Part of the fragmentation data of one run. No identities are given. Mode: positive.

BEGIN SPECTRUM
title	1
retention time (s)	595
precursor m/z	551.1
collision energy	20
m/z;Int.
263.1;100.0
323.1;80.2
END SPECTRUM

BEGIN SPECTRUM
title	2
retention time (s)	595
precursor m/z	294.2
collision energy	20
m/z;Int.
276.2;100.0
116.1;91.7
90.1;85.7
230.1;44.9
114.1;42.8
86.1;40.5
END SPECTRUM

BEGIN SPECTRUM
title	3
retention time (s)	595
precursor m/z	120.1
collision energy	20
m/z;Int.
74.1;100.0
102.1;19.0
84.0;11.1
END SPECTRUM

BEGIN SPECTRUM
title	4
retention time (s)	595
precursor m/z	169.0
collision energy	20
m/z;Int.
169.0;100.0
141.0;36.5
152.0;30.5
70.0;28.0
95.1;16.2
96.0;15.5
126.0;14.1
98.0;8.9
69.0;7.3
124.1;6.6
END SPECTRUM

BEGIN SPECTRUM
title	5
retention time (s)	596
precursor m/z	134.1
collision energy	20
m/z;Int.
70.1;100.0
71.1;84.1
88.1;42.9
90.1;19.6
86.1;16.0
68.1;12.2
END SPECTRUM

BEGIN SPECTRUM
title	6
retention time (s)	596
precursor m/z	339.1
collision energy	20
m/z;Int.
169.0;100.0
177.1;49.4
219.1;36.5
102.1;35.4
84.0;14.1
339.1;13.3
255.1;13.0
201.1;12.1
85.0;9.0
159.1;7.4
90.1;6.9
END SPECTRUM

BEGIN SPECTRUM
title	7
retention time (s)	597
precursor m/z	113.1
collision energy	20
m/z;Int.
113.1;100.0
70.1;51.5
END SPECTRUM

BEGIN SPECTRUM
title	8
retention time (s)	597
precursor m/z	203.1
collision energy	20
m/z;Int.
85.0;100.0
203.1;27.5
END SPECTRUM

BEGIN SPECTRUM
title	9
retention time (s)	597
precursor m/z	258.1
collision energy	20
m/z;Int.
127.1;100.0
90.1;87.0
END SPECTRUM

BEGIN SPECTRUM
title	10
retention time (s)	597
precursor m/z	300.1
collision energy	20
m/z;Int.
120.1;100.0
74.1;28.4
102.1;19.2
121.1;4.4
END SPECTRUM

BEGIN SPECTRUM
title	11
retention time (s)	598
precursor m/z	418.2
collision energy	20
m/z;Int.
418.2;100.0
END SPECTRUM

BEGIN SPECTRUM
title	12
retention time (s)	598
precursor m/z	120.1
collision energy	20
m/z;Int.
74.1;100.0
102.1;19.6
84.0;8.2
120.1;4.4
75.1;4.3
118.1;3.4
END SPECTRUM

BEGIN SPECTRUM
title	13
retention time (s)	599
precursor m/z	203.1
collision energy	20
m/z;Int.
85.0;100.0
203.1;46.9
203.1;45.1
70.1;32.5
188.1;32.1
END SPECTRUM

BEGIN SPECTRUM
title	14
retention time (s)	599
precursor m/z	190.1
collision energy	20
m/z;Int.
84.0;100.0
101.1;52.4
84.1;38.5
END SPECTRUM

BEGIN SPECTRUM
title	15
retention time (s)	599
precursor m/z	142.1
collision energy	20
m/z;Int.
85.0;100.0
END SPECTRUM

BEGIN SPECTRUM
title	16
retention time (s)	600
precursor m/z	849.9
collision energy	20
m/z;Int.
849.9;100.0
END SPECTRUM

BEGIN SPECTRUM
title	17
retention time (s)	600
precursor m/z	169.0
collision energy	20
m/z;Int.
95.1;100.0
169.0;61.3
124.1;16.7
96.0;15.5
141.0;14.7
152.0;13.1
126.0;11.2
96.1;8.8
70.0;7.5
END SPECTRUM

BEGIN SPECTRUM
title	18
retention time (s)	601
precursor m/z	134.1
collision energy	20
m/z;Int.
70.1;100.0
71.1;87.3
88.1;48.3
72.1;35.3
END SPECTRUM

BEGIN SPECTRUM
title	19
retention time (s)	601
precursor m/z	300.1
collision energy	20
m/z;Int.
120.1;100.0
74.1;28.9
102.1;19.2
121.1;5.7
END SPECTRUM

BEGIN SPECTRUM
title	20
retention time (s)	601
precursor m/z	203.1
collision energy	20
m/z;Int.
203.1;100.0
70.1;88.5
85.0;79.3
144.1;61.1
98.1;44.9
175.1;43.5
116.1;33.8
101.0;28.5
203.1;22.0
119.0;19.9
END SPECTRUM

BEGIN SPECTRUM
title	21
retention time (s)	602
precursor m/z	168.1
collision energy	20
m/z;Int.
95.1;100.0
168.1;26.4
124.1;17.9
126.0;10.7
96.0;9.1
96.1;8.2
141.0;8.2
70.0;8.1
152.0;7.1
68.1;6.9
END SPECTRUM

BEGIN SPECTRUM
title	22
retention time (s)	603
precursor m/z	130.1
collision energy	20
m/z;Int.
84.0;100.0
72.1;21.8
86.1;20.7
END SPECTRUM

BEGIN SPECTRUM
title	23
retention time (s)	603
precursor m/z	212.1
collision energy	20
m/z;Int.
212.1;100.0
123.0;25.4
72.1;23.9
90.1;19.6
197.1;19.3
END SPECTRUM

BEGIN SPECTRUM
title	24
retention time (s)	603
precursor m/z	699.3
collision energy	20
m/z;Int.
184.1;100.0
END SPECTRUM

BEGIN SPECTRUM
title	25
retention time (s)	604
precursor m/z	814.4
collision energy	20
m/z;Int.
814.4;100.0
733.3;37.7
END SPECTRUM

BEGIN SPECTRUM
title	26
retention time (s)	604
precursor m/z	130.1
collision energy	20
m/z;Int.
84.0;100.0
130.1;15.4
END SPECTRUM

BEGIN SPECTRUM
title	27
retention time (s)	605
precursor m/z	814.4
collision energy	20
m/z;Int.
814.4;100.0
END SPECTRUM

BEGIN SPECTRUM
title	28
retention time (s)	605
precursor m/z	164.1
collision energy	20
m/z;Int.
162.1;100.0
103.0;49.3
102.1;44.5
END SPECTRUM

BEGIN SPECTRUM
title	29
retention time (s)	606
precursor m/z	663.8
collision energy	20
m/z;Int.
655.3;100.0
655.8;89.9
END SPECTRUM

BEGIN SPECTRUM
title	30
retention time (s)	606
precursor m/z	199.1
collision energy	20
m/z;Int.
85.0;100.0
145.1;25.9
97.0;23.7
127.0;23.2
110.1;22.1
119.0;16.6
69.0;14.2
END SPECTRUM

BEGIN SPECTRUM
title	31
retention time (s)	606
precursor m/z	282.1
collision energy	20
m/z;Int.
120.1;100.0
END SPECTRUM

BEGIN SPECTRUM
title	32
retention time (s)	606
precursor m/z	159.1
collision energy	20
m/z;Int.
103.0;100.0
END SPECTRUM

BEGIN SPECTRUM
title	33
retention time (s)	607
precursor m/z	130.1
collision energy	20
m/z;Int.
84.0;100.0
130.1;17.3
85.1;6.1
85.0;2.9
86.1;2.7
END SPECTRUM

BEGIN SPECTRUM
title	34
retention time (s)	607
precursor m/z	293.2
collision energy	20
m/z;Int.
147.1;100.0
130.1;62.7
84.0;14.9
101.1;4.8
148.1;4.1
131.1;3.2
END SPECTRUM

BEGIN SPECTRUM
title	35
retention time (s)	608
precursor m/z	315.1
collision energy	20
m/z;Int.
169.1;100.0
152.0;29.1
151.1;26.6
END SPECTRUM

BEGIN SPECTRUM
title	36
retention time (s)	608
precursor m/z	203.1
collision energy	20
m/z;Int.
85.0;100.0
203.1;72.3
70.1;70.5
98.1;56.6
144.1;39.5
119.0;37.4
175.1;34.7
101.0;33.1
END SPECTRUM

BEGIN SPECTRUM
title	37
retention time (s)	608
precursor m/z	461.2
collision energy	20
m/z;Int.
315.1;100.0
169.1;35.4
147.1;32.4
316.1;26.3
END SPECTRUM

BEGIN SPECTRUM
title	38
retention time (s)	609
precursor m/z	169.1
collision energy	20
m/z;Int.
124.1;100.0
95.1;72.7
END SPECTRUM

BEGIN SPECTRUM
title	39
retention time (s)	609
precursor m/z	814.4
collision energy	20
m/z;Int.
814.4;100.0
733.3;37.3
END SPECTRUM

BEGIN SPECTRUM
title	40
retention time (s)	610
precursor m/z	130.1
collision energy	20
m/z;Int.
84.0;100.0
130.1;9.6
85.1;5.5
85.0;5.2
END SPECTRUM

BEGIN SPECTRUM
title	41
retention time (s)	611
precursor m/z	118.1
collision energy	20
m/z;Int.
74.1;100.0
118.1;60.4
102.1;18.8
END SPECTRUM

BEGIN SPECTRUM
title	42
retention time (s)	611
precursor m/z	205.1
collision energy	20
m/z;Int.
85.0;100.0
END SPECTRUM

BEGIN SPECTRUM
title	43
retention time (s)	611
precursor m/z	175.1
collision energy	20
m/z;Int.
84.1;100.0
118.1;73.0
END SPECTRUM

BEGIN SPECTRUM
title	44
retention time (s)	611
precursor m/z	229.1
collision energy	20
m/z;Int.
70.1;100.0
END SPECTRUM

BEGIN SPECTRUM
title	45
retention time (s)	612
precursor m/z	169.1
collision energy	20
m/z;Int.
124.1;100.0
95.1;42.0
END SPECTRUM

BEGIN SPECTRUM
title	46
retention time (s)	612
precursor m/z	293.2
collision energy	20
m/z;Int.
147.1;100.0
130.1;65.6
84.0;17.5
101.1;5.7
148.1;5.2
131.1;4.1
END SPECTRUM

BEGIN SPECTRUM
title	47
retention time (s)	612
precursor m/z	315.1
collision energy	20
m/z;Int.
169.1;100.0
151.1;24.8
152.0;20.2
END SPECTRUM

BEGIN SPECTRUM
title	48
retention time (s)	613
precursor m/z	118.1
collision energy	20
m/z;Int.
72.1;100.0
118.1;79.8
74.1;74.2
118.1;60.7
101.0;53.1
76.0;42.7
END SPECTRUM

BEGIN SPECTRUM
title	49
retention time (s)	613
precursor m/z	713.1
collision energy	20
m/z;Int.
338.1;100.0
340.1;87.3
446.1;41.7
499.1;39.1
501.1;34.1
393.1;32.3
336.1;31.3
391.1;30.6
444.1;30.1
179.0;25.0
448.1;25.0
497.1;25.0
342.1;24.0
177.1;19.4
395.1;13.4
285.1;13.2
287.0;9.3
503.1;9.0
71.0;8.8
552.1;7.8
389.1;7.7
419.6;6.3
442.1;6.1
553.1;6.1
418.6;5.8
554.1;5.5
181.0;5.4
339.1;5.4
END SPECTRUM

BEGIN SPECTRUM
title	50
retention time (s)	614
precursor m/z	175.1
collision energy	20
m/z;Int.
84.1;100.0
END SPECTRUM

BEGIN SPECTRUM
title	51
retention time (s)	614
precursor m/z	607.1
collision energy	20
m/z;Int.
315.1;100.0
169.1;95.8
147.1;86.7
END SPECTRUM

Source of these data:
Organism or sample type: Homo sapiens
Mass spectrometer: Bruker Impact II QqTOF
Run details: material: serum; method: HILIC; SeQuant ZIC-pHILIC Column; Bruker Impact II QqTOF; clinical group: compensated NAFLD-related cirrhosis; chromatography: HILIC; SeQuant ZIC-pHILIC Column
Dataset: Cirrhosis-related metabolomics study
Repository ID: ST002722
